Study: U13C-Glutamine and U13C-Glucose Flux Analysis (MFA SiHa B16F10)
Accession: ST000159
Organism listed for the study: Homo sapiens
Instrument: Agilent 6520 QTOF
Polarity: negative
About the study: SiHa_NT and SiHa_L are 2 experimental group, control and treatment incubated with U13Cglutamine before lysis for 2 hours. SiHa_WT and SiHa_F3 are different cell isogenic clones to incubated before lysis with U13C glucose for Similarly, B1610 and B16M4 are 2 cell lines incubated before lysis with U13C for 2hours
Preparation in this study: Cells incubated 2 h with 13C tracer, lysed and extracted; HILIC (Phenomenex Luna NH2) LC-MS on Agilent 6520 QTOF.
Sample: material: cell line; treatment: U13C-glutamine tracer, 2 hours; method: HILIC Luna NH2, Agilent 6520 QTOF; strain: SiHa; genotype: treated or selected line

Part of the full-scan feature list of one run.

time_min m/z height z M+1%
6.40 764.543 1.5e3 1 66
6.40 752.535 1.2e3 - -
6.40 182.053 1.0e3 - -
6.41 869.609 1.3e3 - -
6.41 194.938 1.0e3 - -
6.43 179.176 1.1e3 - -
6.45 253.018 1.3e3 - -
6.45 212.078 1.2e3 - -
6.46 285.045 1.6e3 - -
6.46 302.103 1.4e3 - -
6.46 346.141 1.2e3 - -
6.46 699.512 1.2e3 - -
6.48 428.110 2.4e3 - -
6.48 286.096 1.1e3 - -
6.48 573.210 9.9e2 - -
6.50 432.146 2.5e3 - -
6.50 173.093 2.0e3 - -
6.50 261.058 1.4e3 - -
6.50 519.110 1.1e3 - -
6.50 367.241 1.0e3 - -
6.51 289.059 2.1e3 - -
6.51 442.133 1.6e3 - -
6.51 635.206 1.2e3 - -
6.53 377.082 1.2e3 - -
6.53 325.033 1.1e3 - -
6.55 698.511 1.9e3 - -
6.55 398.121 1.3e3 - -
6.56 155.946 1.7e3 - -
6.56 258.921 1.5e3 - -
6.56 156.945 1.4e3 - -
6.58 247.042 3.1e3 - -
6.58 430.060 2.9e3 - -
6.58 249.033 2.0e3 - -
6.58 220.118 1.1e3 - -
6.60 232.923 2.1e3 - -
6.63 173.093 1.8e3 - -
6.63 319.107 1.5e3 - -
6.63 182.052 1.1e3 - -
6.63 302.102 1.1e3 - -
6.65 197.021 2.7e3 - -
